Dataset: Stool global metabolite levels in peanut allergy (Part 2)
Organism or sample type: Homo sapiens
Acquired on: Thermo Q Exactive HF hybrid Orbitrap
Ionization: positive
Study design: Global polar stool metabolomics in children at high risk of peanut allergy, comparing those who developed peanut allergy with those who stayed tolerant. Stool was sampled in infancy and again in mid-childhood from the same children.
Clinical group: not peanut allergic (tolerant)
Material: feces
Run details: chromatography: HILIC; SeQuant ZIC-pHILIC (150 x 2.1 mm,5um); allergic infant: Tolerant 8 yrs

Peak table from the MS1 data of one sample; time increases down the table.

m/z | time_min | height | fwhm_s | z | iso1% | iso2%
114.055 | 6.15 | 1.8e5 | 23 | - | - | -
244.098 | 6.15 | 1.4e5 | 15 | - | - | -
229.065 | 6.15 | 1.3e5 | 20 | - | - | -
191.103 | 6.15 | 1.3e5 | 17 | - | - | -
388.182 | 6.15 | 1.3e5 | 28 | - | - | -
268.105 | 6.17 | 8.1e5 | 8 | - | - | -
283.139 | 6.17 | 2.7e5 | 31 | - | - | -
99.056 | 6.17 | 2.6e5 | 20 | - | - | -
305.123 | 6.17 | 2.6e5 | 25 | - | - | -
228.123 | 6.17 | 2.5e5 | 55 | - | - | -
375.193 | 6.17 | 2.4e5 | 25 | - | - | -
204.110 | 6.17 | 1.9e5 | 16 | - | - | -
294.146 | 6.17 | 1.9e5 | 40 | - | - | -
246.097 | 6.17 | 1.8e5 | 18 | - | - | -
201.095 | 6.17 | 1.8e5 | 29 | - | - | -
305.162 | 6.17 | 1.8e5 | 24 | - | - | -
260.112 | 6.17 | 1.7e5 | 40 | - | - | -
115.051 | 6.19 | 8.6e5 | 16 | - | - | -
290.170 | 6.19 | 2.7e5 | 38 | - | - | -
283.141 | 6.19 | 2.4e5 | 34 | - | - | -
135.102 | 6.19 | 2.2e5 | 37 | - | - | -
235.072 | 6.19 | 2.2e5 | 18 | - | - | -
126.056 | 6.19 | 1.7e5 | 22 | - | - | -
251.106 | 6.19 | 1.3e5 | 20 | - | - | -
314.170 | 6.19 | 1.3e5 | 44 | - | - | -
180.066 | 6.22 | 7.6e5 | 27 | - | - | -
257.112 | 6.22 | 5.1e5 | 32 | - | - | -
348.142 | 6.22 | 2.9e5 | 37 | - | - | -
222.087 | 6.22 | 2.4e5 | 25 | - | - | -
153.066 | 6.22 | 2.3e5 | 30 | - | - | -
124.076 | 6.22 | 2.1e5 | 14 | - | - | -
226.129 | 6.22 | 1.6e5 | 8 | - | - | -
235.071 | 6.22 | 1.6e5 | 22 | - | - | -
337.174 | 6.22 | 1.3e5 | 32 | - | - | -
182.027 | 6.22 | 1.3e5 | 16 | - | - | -
227.103 | 6.24 | 5.5e5 | 39 | - | - | -
245.060 | 6.24 | 4.3e5 | 13 | - | - | -
273.143 | 6.24 | 4.2e5 | 26 | - | - | -
305.126 | 6.24 | 2.9e5 | 24 | - | - | -
248.114 | 6.24 | 2.5e5 | 23 | - | - | -
222.088 | 6.24 | 2.0e5 | 12 | - | - | -
305.160 | 6.24 | 1.8e5 | 28 | - | - | -
253.131 | 6.24 | 1.6e5 | 34 | - | - | -
317.181 | 6.24 | 1.5e5 | 51 | - | - | -
286.128 | 6.24 | 1.3e5 | 16 | - | - | -
337.177 | 6.24 | 1.3e5 | 31 | - | - | -
224.139 | 6.26 | 2.4e5 | 46 | - | - | -
236.093 | 6.26 | 2.0e5 | 39 | - | - | -
230.139 | 6.26 | 1.7e5 | 38 | - | - | -
321.155 | 6.26 | 1.5e5 | 33 | - | - | -
158.093 | 6.29 | 7.1e5 | 19 | - | - | -
257.114 | 6.29 | 5.7e5 | 29 | - | - | -
226.119 | 6.29 | 2.6e5 | 20 | - | - | -
228.124 | 6.29 | 2.5e5 | 26 | - | - | -
231.087 | 6.29 | 2.1e5 | 17 | - | - | -
259.128 | 6.29 | 1.7e5 | 59 | - | - | -
200.111 | 6.29 | 1.7e5 | 24 | - | - | -
290.123 | 6.29 | 1.3e5 | 76 | - | - | -
173.129 | 6.29 | 1.3e5 | 31 | - | - | -
202.144 | 6.29 | 1.3e5 | 11 | - | - | -
184.072 | 6.32 | 6.5e5 | 19 | - | - | -
298.175 | 6.32 | 2.6e5 | 28 | - | - | -
298.177 | 6.32 | 2.6e5 | 27 | - | - | -
348.146 | 6.32 | 2.5e5 | 33 | - | - | -
310.141 | 6.32 | 2.4e5 | 62 | - | - | -
375.190 | 6.32 | 2.4e5 | 39 | - | - | -
136.076 | 6.32 | 2.2e5 | 18 | - | - | -
300.157 | 6.32 | 2.2e5 | 48 | - | - | -
221.092 | 6.32 | 2.2e5 | 25 | - | - | -
207.113 | 6.32 | 2.2e5 | 15 | - | - | -
218.139 | 6.32 | 1.9e5 | 34 | - | - | -
233.113 | 6.32 | 1.8e5 | 33 | - | - | -
306.146 | 6.32 | 1.8e5 | 33 | - | - | -
264.135 | 6.32 | 1.6e5 | 15 | - | - | -
324.155 | 6.32 | 1.5e5 | 33 | - | - | -
303.153 | 6.32 | 1.4e5 | 33 | - | - | -
374.230 | 6.32 | 1.3e5 | 10 | - | - | -
245.096 | 6.34 | 8.3e5 | 19 | - | - | -
223.108 | 6.34 | 7.2e5 | 25 | - | - | -
226.108 | 6.34 | 6.6e5 | 32 | - | - | -
229.098 | 6.34 | 3.6e5 | 22 | - | - | -
290.172 | 6.34 | 2.5e5 | 52 | - | - | -
189.027 | 6.34 | 2.4e5 | 22 | - | - | -
300.154 | 6.34 | 2.4e5 | 43 | - | - | -
197.129 | 6.34 | 2.3e5 | 22 | - | - | -
209.103 | 6.34 | 2.1e5 | 28 | - | - | -
221.093 | 6.34 | 1.9e5 | 25 | - | - | -
253.154 | 6.34 | 1.8e5 | 30 | - | - | -
248.150 | 6.34 | 1.7e5 | 10 | - | - | -
265.156 | 6.34 | 1.7e5 | 26 | - | - | -
192.102 | 6.34 | 1.7e5 | 11 | - | - | -
240.097 | 6.34 | 1.6e5 | 37 | - | - | -
124.040 | 6.34 | 1.3e5 | 28 | - | - | -
230.103 | 6.36 | 5.6e5 | 33 | - | - | -
225.123 | 6.36 | 4.5e5 | 37 | - | - | -
246.134 | 6.36 | 3.0e5 | 37 | - | - | -
246.098 | 6.36 | 2.6e5 | 23 | - | - | -
287.161 | 6.36 | 2.6e5 | 38 | - | - | -
132.102 | 6.36 | 2.5e5 | 37 | - | - | -
258.098 | 6.36 | 2.0e5 | 33 | - | - | -
216.160 | 6.36 | 1.6e5 | 23 | - | - | -
162.066 | 6.36 | 1.5e5 | 21 | - | - | -
208.097 | 6.36 | 1.5e5 | 26 | - | - | -
247.112 | 6.36 | 1.4e5 | 18 | - | - | -
281.112 | 6.36 | 1.4e5 | 44 | - | - | -
287.159 | 6.38 | 2.7e5 | 35 | - | - | -
258.096 | 6.38 | 2.6e5 | 31 | - | - | -
302.161 | 6.38 | 2.6e5 | 26 | - | - | -
224.139 | 6.38 | 2.4e5 | 20 | - | - | -
220.059 | 6.38 | 2.1e5 | 24 | - | - | -
274.128 | 6.38 | 1.9e5 | 42 | - | - | -
275.102 | 6.38 | 1.8e5 | 14 | - | - | -
152.129 | 6.38 | 1.6e5 | 56 | - | - | -
283.164 | 6.38 | 1.4e5 | 54 | - | - | -
324.157 | 6.38 | 1.3e5 | 22 | - | - | -
193.097 | 6.38 | 1.3e5 | 19 | - | - | -
185.129 | 6.38 | 1.3e5 | 35 | - | - | -
163.133 | 6.40 | 1.9e5 | 159 | - | - | -
137.059 | 6.40 | 1.6e5 | 11 | - | - | -
229.155 | 6.42 | 2.5e5 | 12 | - | - | -
236.102 | 6.42 | 2.3e5 | 29 | - | - | -
210.124 | 6.42 | 2.3e5 | 17 | - | - | -
226.119 | 6.42 | 1.9e5 | 15 | - | - | -
285.132 | 6.42 | 1.7e5 | 21 | - | - | -
124.076 | 6.42 | 1.6e5 | 25 | - | - | -
229.041 | 6.42 | 1.5e5 | 11 | - | - | -
268.119 | 6.42 | 1.4e5 | 32 | - | - | -
220.178 | 6.42 | 1.4e5 | 5 | - | - | -
130.086 | 6.42 | 1.3e5 | 13 | - | - | -
230.049 | 6.45 | 8.0e5 | 17 | - | - | -
218.085 | 6.45 | 4.9e5 | 22 | - | - | -
142.062 | 6.45 | 3.1e5 | 13 | - | - | -
325.174 | 6.45 | 2.4e5 | 45 | - | - | -
302.158 | 6.45 | 2.1e5 | 29 | - | - | -
126.067 | 6.45 | 1.8e5 | 18 | - | - | -
285.135 | 6.45 | 1.6e5 | 23 | - | - | -
275.104 | 6.45 | 1.6e5 | 18 | - | - | -
192.087 | 6.45 | 1.4e5 | 25 | - | - | -
231.113 | 6.47 | 6.0e5 | 28 | - | - | -
262.129 | 6.47 | 1.6e5 | 29 | - | - | -
195.113 | 6.49 | 3.9e5 | 28 | - | - | -
199.072 | 6.49 | 3.0e5 | 27 | - | - | -
267.124 | 6.49 | 2.2e5 | 21 | - | - | -
267.121 | 6.49 | 2.2e5 | 21 | - | - | -
243.104 | 6.49 | 1.8e5 | 33 | - | - | -
158.056 | 6.49 | 1.6e5 | 17 | - | - | -
246.087 | 6.49 | 1.6e5 | 17 | - | - | -
213.095 | 6.49 | 1.5e5 | 17 | - | - | -
265.154 | 6.49 | 1.5e5 | 33 | - | - | -
131.071 | 6.51 | 5.4e5 | 19 | - | - | -
231.085 | 6.51 | 3.6e5 | 36 | - | - | -
130.087 | 6.51 | 2.0e5 | 26 | - | - | -
308.125 | 6.51 | 2.0e5 | 32 | - | - | -
306.143 | 6.51 | 1.6e5 | 28 | - | - | -
290.124 | 6.51 | 1.3e5 | 45 | - | - | -
226.128 | 6.54 | 6.3e5 | 25 | - | - | -
260.093 | 6.54 | 4.1e5 | 20 | - | - | -
269.112 | 6.54 | 3.6e5 | 46 | - | - | -
260.091 | 6.54 | 3.4e5 | 22 | - | - | -
214.108 | 6.56 | 8.8e5 | 35 | - | - | -
171.149 | 6.56 | 5.3e5 | 33 | - | - | -
90.056 | 6.56 | 4.9e5 | 19 | - | - | -
255.144 | 6.56 | 4.5e5 | 29 | - | - | -
282.102 | 6.56 | 4.1e5 | 23 | - | - | -
200.103 | 6.56 | 3.7e5 | 25 | - | - | -
112.040 | 6.56 | 2.9e5 | 17 | - | - | -
224.092 | 6.56 | 2.6e5 | 24 | - | - | -
246.098 | 6.56 | 2.5e5 | 11 | - | - | -
168.102 | 6.56 | 2.5e5 | 31 | - | - | -
164.071 | 6.56 | 2.1e5 | 32 | - | - | -
240.099 | 6.56 | 1.9e5 | 20 | - | - | -
253.094 | 6.56 | 1.8e5 | 17 | - | - | -
323.160 | 6.56 | 1.3e5 | 14 | - | - | -
192.066 | 6.59 | 5.7e5 | 20 | - | - | -
255.146 | 6.59 | 4.1e5 | 39 | - | - | -
282.099 | 6.59 | 3.9e5 | 24 | - | - | -
159.077 | 6.59 | 2.2e5 | 18 | - | - | -
232.173 | 6.62 | 2.7e5 | 23 | - | - | -
190.127 | 6.62 | 2.6e5 | 22 | - | - | -
216.123 | 6.62 | 2.5e5 | 27 | - | - | -
195.076 | 6.62 | 2.3e5 | 18 | - | - | -
268.128 | 6.62 | 1.9e5 | 75 | - | - | -
241.089 | 6.62 | 1.7e5 | 14 | - | - | -
228.124 | 6.62 | 1.6e5 | 17 | - | - | -
227.103 | 6.65 | 5.2e5 | 16 | - | - | -
256.128 | 6.65 | 4.8e5 | 31 | - | - | -
293.185 | 6.65 | 4.2e5 | 27 | - | - | -
301.177 | 6.65 | 3.9e5 | 33 | - | - | -
293.187 | 6.65 | 3.8e5 | 35 | - | - | -
158.118 | 6.65 | 3.5e5 | 40 | - | - | -
167.070 | 6.65 | 3.0e5 | 17 | - | - | -
114.092 | 6.65 | 2.9e5 | 11 | - | - | -
189.087 | 6.65 | 2.7e5 | 17 | - | - | -
308.123 | 6.65 | 2.5e5 | 34 | - | - | -
224.103 | 6.65 | 2.3e5 | 19 | - | - | -
265.101 | 6.65 | 1.8e5 | 22 | - | - | -
228.145 | 6.65 | 1.4e5 | 11 | - | - | -
241.154 | 6.65 | 1.3e5 | 35 | - | - | -
211.118 | 6.67 | 6.9e5 | 17 | - | - | -
301.174 | 6.67 | 3.9e5 | 16 | - | - | -
